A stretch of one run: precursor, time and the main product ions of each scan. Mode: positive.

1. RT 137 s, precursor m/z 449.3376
<pre>
449.3346 ... 100;
326.9873 ... 3;
279.1409 ... 3;
59.0630 ... 56
</pre>

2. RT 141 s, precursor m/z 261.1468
<pre>
244.1556 ... 7;
243.1697 ... 9;
226.1891 ... 7;
220.0571 ... 13;
219.9469 ... 9;
219.0781 ... 6;
201.0237 ... 15;
200.0234 ... 14;
191.0822 ... 6;
187.1480 ... 6;
159.9946 ... 33;
159.0338 ... 16;
159.0223 ... 5;
158.9992 ... 23;
158.0915 ... 5;
142.0364 ... 7;
141.0071 ... 10;
139.9990 ... 22;
99.9906 ... 4;
99.9785 ... 28;
98.9768 ... 100;
95.0857 ... 4;
55.9935 ... 4
</pre>

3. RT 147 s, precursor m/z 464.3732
<pre>
464.3697 ... 100;
447.1055 ... 9;
447.0966 ... 7;
423.2832 ... 5;
343.0294 ... 3;
171.1371 ... 10;
149.0224 ... 6;
74.0983 ... 69
</pre>

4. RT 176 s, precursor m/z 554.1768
<pre>
554.1749 ... 25;
537.1516 ... 9;
519.1403 ... 5;
371.1012 ... 100;
355.0693 ... 67;
297.0836 ... 5;
281.0517 ... 19;
266.9991 ... 17;
223.0633 ... 24;
207.0329 ... 8
</pre>

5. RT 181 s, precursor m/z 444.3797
<pre>
444.3759 ... 100;
427.3818 ... 6;
427.3029 ... 17;
409.2752 ... 3;
409.2396 ... 2;
403.0813 ... 2;
385.2107 ... 4;
384.2515 ... 2;
315.1818 ... 7;
310.2114 ... 5;
277.2126 ... 3;
275.1109 ... 2;
271.1606 ... 3;
185.1189 ... 4;
121.0646 ... 2;
102.1304 ... 2;
59.0634 ... 40
</pre>

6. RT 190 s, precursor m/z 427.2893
<pre>
427.2886 ... 100;
409.2882 ... 15;
368.2838 ... 11;
367.2950 ... 5;
367.2639 ... 19;
327.2971 ... 2;
293.2339 ... 6;
195.0821 ... 2;
175.0436 ... 24;
127.0224 ... 1;
100.1119 ... 5;
82.9456 ... 6;
55.0580 ... 2
</pre>

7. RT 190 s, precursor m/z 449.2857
<pre>
449.2833 ... 48;
389.2649 ... 25;
367.2807 ... 100;
315.2261 ... 6;
104.9922 ... 6;
59.0633 ... 41
</pre>

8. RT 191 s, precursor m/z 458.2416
<pre>
458.2420 ... 100;
441.3804 ... 3;
440.2505 ... 8;
440.2331 ... 23;
398.2927 ... 8;
398.2215 ... 26;
327.2879 ... 35;
324.1852 ... 55;
205.9956 ... 16;
145.9751 ... 10;
143.9608 ... 3;
113.9514 ... 6
</pre>

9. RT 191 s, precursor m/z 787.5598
<pre>
787.5605 ... 88;
727.5374 ... 31;
653.4948 ... 5;
635.4901 ... 6;
443.2613 ... 100;
383.2481 ... 6;
309.2084 ... 15
</pre>

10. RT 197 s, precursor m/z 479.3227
<pre>
479.3256 ... 65;
89.1166 ... 25;
88.1130 ... 100;
88.0771 ... 6;
59.0633 ... 23
</pre>

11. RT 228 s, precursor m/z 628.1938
<pre>
628.1938 ... 72;
611.1640 ... 5;
593.1562 ... 8;
445.1189 ... 28;
429.0883 ... 16;
371.1008 ... 100;
355.0699 ... 89;
341.0174 ... 18;
297.0816 ... 7;
281.0506 ... 19;
266.9987 ... 19;
223.0632 ... 25;
207.0322 ... 6
</pre>

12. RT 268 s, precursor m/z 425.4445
<pre>
425.4447 ... 29;
240.1521 ... 4;
239.1500 ... 6;
88.1131 ... 100;
88.0761 ... 16
</pre>

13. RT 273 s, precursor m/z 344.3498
<pre>
344.3504 ... 80;
327.2011 ... 13;
327.0779 ... 100;
327.0085 ... 19;
250.9986 ... 9;
215.0244 ... 7;
174.9911 ... 10;
98.9849 ... 11
</pre>

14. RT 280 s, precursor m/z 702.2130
<pre>
702.2108 ... 100;
685.1838 ... 2;
667.1758 ... 11;
519.1396 ... 3;
445.1191 ... 37;
429.0870 ... 37;
371.0997 ... 53;
355.0684 ... 54;
341.0170 ... 23;
315.0926 ... 3;
297.0819 ... 8;
281.0503 ... 15;
266.9981 ... 10;
223.0625 ... 12;
207.0313 ... 4
</pre>

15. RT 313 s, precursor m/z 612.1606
<pre>
612.1614 ... 76;
595.1356 ... 23;
373.0795 ... 6;
371.1020 ... 5;
355.0688 ... 76;
299.0609 ... 8;
297.0812 ... 58;
281.0501 ... 100;
266.9966 ... 6;
223.0620 ... 24;
207.0306 ... 12
</pre>

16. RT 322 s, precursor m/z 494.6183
<pre>
477.3058 ... 72;
453.2943 ... 36;
420.2399 ... 28;
376.3346 ... 13;
374.9286 ... 13;
368.3576 ... 65;
365.1802 ... 19;
221.1112 ... 15;
111.1453 ... 25;
103.1284 ... 22;
102.1267 ... 100;
95.1169 ... 13;
88.1153 ... 30;
83.0863 ... 22
</pre>

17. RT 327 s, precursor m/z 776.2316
<pre>
776.2309 ... 100;
741.1927 ... 14;
519.1376 ... 5;
503.1057 ... 15;
445.1195 ... 22;
429.0878 ... 20;
415.0359 ... 3;
389.1118 ... 3;
371.1009 ... 39;
355.0694 ... 38;
341.0175 ... 14;
297.0829 ... 6;
281.0510 ... 16;
266.9991 ... 6;
223.0632 ... 5
</pre>

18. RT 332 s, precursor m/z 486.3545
<pre>
486.3517 ... 100;
469.3980 ... 4;
451.3993 ... 6;
426.1274 ... 5;
399.2562 ... 4;
125.0923 ... 2;
88.1140 ... 47;
59.0659 ... 7
</pre>

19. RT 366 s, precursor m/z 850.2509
<pre>
850.2507 ... 100;
815.2134 ... 15;
577.1255 ... 3;
519.1387 ... 4;
503.1066 ... 6;
445.1191 ... 20;
429.0888 ... 16;
371.1014 ... 31;
355.0700 ... 41;
341.0177 ... 11;
297.0828 ... 4;
281.0506 ... 10;
266.9988 ... 4;
223.0634 ... 3
</pre>

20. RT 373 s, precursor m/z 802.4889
<pre>
802.4884 ... 100;
715.4563 ... 50;
579.5295 ... 4;
532.2344 ... 23;
445.2014 ... 19
</pre>

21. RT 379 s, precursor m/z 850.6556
<pre>
850.6547 ... 100;
790.4977 ... 89;
789.4999 ... 5;
579.5327 ... 20;
327.2884 ... 4;
100.1147 ... 4
</pre>

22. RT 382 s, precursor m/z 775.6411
<pre>
775.6443 ... 17;
717.5908 ... 100;
184.0728 ... 25
</pre>

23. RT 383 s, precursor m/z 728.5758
<pre>
728.5767 ... 26;
718.5948 ... 16;
717.5914 ... 100;
681.5026 ... 4;
680.4987 ... 33;
556.5067 ... 17;
184.0727 ... 32
</pre>

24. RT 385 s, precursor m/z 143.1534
<pre>
143.1551 ... 100;
125.0983 ... 1;
102.0946 ... 10;
101.1102 ... 14;
101.0293 ... 1;
97.0655 ... 1;
84.0823 ... 8;
60.0487 ... 7;
59.0628 ... 14
</pre>

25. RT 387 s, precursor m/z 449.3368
<pre>
449.3399 ... 100;
350.3397 ... 2;
59.0634 ... 41
</pre>

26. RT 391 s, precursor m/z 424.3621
<pre>
424.3654 ... 97;
407.3371 ... 40;
337.2225 ... 4;
325.2825 ... 7;
239.1485 ... 100;
177.1124 ... 6;
133.0841 ... 21;
89.0606 ... 13
</pre>

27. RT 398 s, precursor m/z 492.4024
<pre>
492.4028 ... 64;
475.3777 ... 5;
475.2950 ... 39;
419.2331 ... 19;
363.1710 ... 35;
307.1111 ... 11;
149.0244 ... 6;
102.1280 ... 100;
101.1086 ... 6
</pre>

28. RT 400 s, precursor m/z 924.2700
<pre>
924.2680 ... 100;
889.2317 ... 14;
651.1439 ... 1;
519.1370 ... 3;
503.1064 ... 3;
445.1194 ... 17;
429.0883 ... 23;
415.0365 ... 1;
371.1002 ... 26;
355.0693 ... 27;
341.0167 ... 9;
297.0815 ... 2;
281.0502 ... 6;
266.9986 ... 3;
223.0634 ... 2;
221.0841 ... 1
</pre>

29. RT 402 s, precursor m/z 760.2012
<pre>
760.2018 ... 100;
579.5288 ... 6;
445.1270 ... 5;
445.1146 ... 2;
429.0920 ... 12;
371.1016 ... 49;
355.0688 ... 39;
341.0185 ... 5;
297.0768 ... 5;
281.0520 ... 9;
267.0000 ... 5;
223.0621 ... 6;
207.0313 ... 2
</pre>

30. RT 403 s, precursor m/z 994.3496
<pre>
994.3404 ... 100;
959.3013 ... 10;
934.4182 ... 28;
934.3902 ... 5;
916.3940 ... 3;
899.1694 ... 5;
88.1126 ... 23
</pre>

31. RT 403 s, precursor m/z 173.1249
<pre>
154.9814 ... 92;
154.9697 ... 28;
131.0888 ... 67;
113.9517 ... 100;
89.0343 ... 17;
69.9614 ... 55;
67.0627 ... 18;
67.0569 ... 24;
58.0676 ... 11;
55.0622 ... 5;
54.9394 ... 16
</pre>

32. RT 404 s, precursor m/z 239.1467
<pre>
197.1343 ... 9;
197.0941 ... 31;
197.0804 ... 6;
163.0759 ... 100;
155.0830 ... 5;
154.0885 ... 13;
152.0688 ... 20;
133.0873 ... 7;
128.0329 ... 10;
127.0530 ... 7;
119.0873 ... 7;
110.0265 ... 23;
105.0328 ... 34;
89.0619 ... 8;
84.0826 ... 14;
84.0459 ... 9;
77.0401 ... 13;
59.0532 ... 17
</pre>

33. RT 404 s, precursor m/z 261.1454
<pre>
244.1382 ... 13;
243.1182 ... 13;
220.0979 ... 8;
220.0585 ... 46;
201.0731 ... 16;
199.1713 ... 12;
191.0882 ... 12;
160.0354 ... 22;
159.9962 ... 11;
159.0345 ... 18;
158.9962 ... 11;
142.0822 ... 10;
141.0054 ... 20;
141.0009 ... 7;
140.0046 ... 13;
99.9767 ... 30;
98.9764 ... 100;
71.9512 ... 7
</pre>

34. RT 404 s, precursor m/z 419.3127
<pre>
419.3175 ... 100;
293.1795 ... 6;
275.1628 ... 13;
167.0319 ... 9;
149.0224 ... 45;
127.1476 ... 12;
88.1084 ... 2;
85.1022 ... 7;
71.0882 ... 17;
57.0716 ... 3
</pre>

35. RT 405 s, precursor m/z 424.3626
<pre>
424.3653 ... 92;
407.3563 ... 5;
407.3391 ... 27;
407.3223 ... 13;
325.2866 ... 7;
239.1482 ... 100;
221.1345 ... 4;
195.1265 ... 4;
177.1111 ... 9;
133.0858 ... 19;
89.0607 ... 15
</pre>

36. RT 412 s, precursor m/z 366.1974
<pre>
366.1965 ... 31;
349.2928 ... 7;
324.1976 ... 4;
283.1714 ... 5;
279.0928 ... 100;
201.0458 ... 11;
88.1130 ... 42
</pre>

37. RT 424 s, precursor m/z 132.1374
<pre>
132.1389 ... 100;
115.0852 ... 10;
100.1132 ... 4;
90.0942 ... 7;
86.0975 ... 87;
58.0673 ... 10
</pre>

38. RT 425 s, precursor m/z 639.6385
<pre>
639.6375 ... 100;
552.5362 ... 18;
534.5228 ... 50;
516.5109 ... 4;
282.2788 ... 2;
264.2679 ... 17;
88.1133 ... 44
</pre>

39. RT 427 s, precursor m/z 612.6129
<pre>
553.5405 ... 32;
552.5417 ... 6;
536.5291 ... 8;
535.5254 ... 100;
534.5195 ... 10;
265.2711 ... 27;
264.2645 ... 23;
60.0681 ... 4;
59.0631 ... 31
</pre>

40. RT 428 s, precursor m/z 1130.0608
<pre>
1130.0543 ... 100;
578.5306 ... 11;
577.5252 ... 38;
576.5219 ... 54;
575.5188 ... 39;
574.5162 ... 12
</pre>

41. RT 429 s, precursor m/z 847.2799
<pre>
847.2697 ... 100;
787.4764 ... 1;
575.5364 ... 2;
572.0133 ... 5;
571.9932 ... 2;
571.5051 ... 27;
562.5072 ... 3;
529.4955 ... 2;
264.2682 ... 3
</pre>

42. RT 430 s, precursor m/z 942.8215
<pre>
942.8115 ... 6;
552.5333 ... 45;
534.5225 ... 100;
516.5153 ... 8;
264.2678 ... 10
</pre>

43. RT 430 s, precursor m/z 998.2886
<pre>
998.2857 ... 100;
963.2449 ... 12;
519.1373 ... 3;
503.1046 ... 8;
445.1192 ... 12;
429.0882 ... 14;
415.0373 ... 1;
371.1005 ... 19;
355.0692 ... 17;
341.0157 ... 6;
297.0811 ... 1;
281.0503 ... 5;
266.9991 ... 2;
223.0638 ... 1;
221.0831 ... 1
</pre>

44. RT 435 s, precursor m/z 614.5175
<pre>
614.5151 ... 100;
597.4394 ... 1;
597.3831 ... 1;
579.3700 ... 2;
563.3412 ... 1;
429.2341 ... 3;
281.0172 ... 2;
100.1125 ... 29;
83.0865 ... 1
</pre>

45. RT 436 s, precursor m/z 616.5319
<pre>
599.4492 ... 6;
599.3856 ... 8;
581.4218 ... 4;
565.3536 ... 6;
556.4758 ... 5;
415.2581 ... 7;
102.1284 ... 100;
101.1088 ... 16;
100.1150 ... 25
</pre>

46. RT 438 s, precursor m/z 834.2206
<pre>
834.2161 ... 100;
774.4785 ... 10;
731.4358 ... 3;
580.5386 ... 3;
579.5395 ... 1;
521.1274 ... 1;
447.0980 ... 3;
445.1182 ... 10;
429.0875 ... 10;
371.0995 ... 28;
355.0702 ... 22;
341.0147 ... 4;
299.0615 ... 1;
297.0793 ... 3;
281.0512 ... 7;
266.9965 ... 3;
223.0636 ... 3
</pre>

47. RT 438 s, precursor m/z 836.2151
<pre>
836.2155 ... 100;
776.4702 ... 4;
721.5601 ... 2;
580.5497 ... 3;
579.5495 ... 2;
579.5222 ... 4;
447.1326 ... 2;
447.1073 ... 4;
446.1367 ... 2;
445.1226 ... 3;
431.0845 ... 3;
429.0975 ... 1;
429.0780 ... 1;
373.0981 ... 11;
372.0999 ... 6;
371.0988 ... 11;
357.0666 ... 10;
356.0712 ... 8;
355.0678 ... 8;
343.0122 ... 2;
342.0140 ... 2;
341.0206 ... 2;
297.0842 ... 1;
281.0497 ... 3;
267.9967 ... 2;
267.0027 ... 3;
223.0635 ... 3;
116.1437 ... 3
</pre>

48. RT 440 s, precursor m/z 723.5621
<pre>
723.5613 ... 83;
582.5429 ... 100;
581.5400 ... 20;
580.5361 ... 26
</pre>

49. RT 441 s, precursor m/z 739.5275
<pre>
739.5259 ... 100;
718.0106 ... 3;
715.4426 ... 2;
680.5029 ... 7;
629.2645 ... 2;
586.2195 ... 13;
580.5317 ... 5;
579.5339 ... 35;
568.2081 ... 2;
556.5053 ... 4;
543.1741 ... 2
</pre>

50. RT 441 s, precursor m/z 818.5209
<pre>
818.5188 ... 37;
758.4992 ... 100;
715.4567 ... 14;
445.2032 ... 4
</pre>

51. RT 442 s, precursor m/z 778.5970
<pre>
778.6060 ... 100;
743.6207 ... 4;
720.5529 ... 31;
579.5340 ... 50
</pre>

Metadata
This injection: method: positive mode; material: lipid standards; run type: standard
Project: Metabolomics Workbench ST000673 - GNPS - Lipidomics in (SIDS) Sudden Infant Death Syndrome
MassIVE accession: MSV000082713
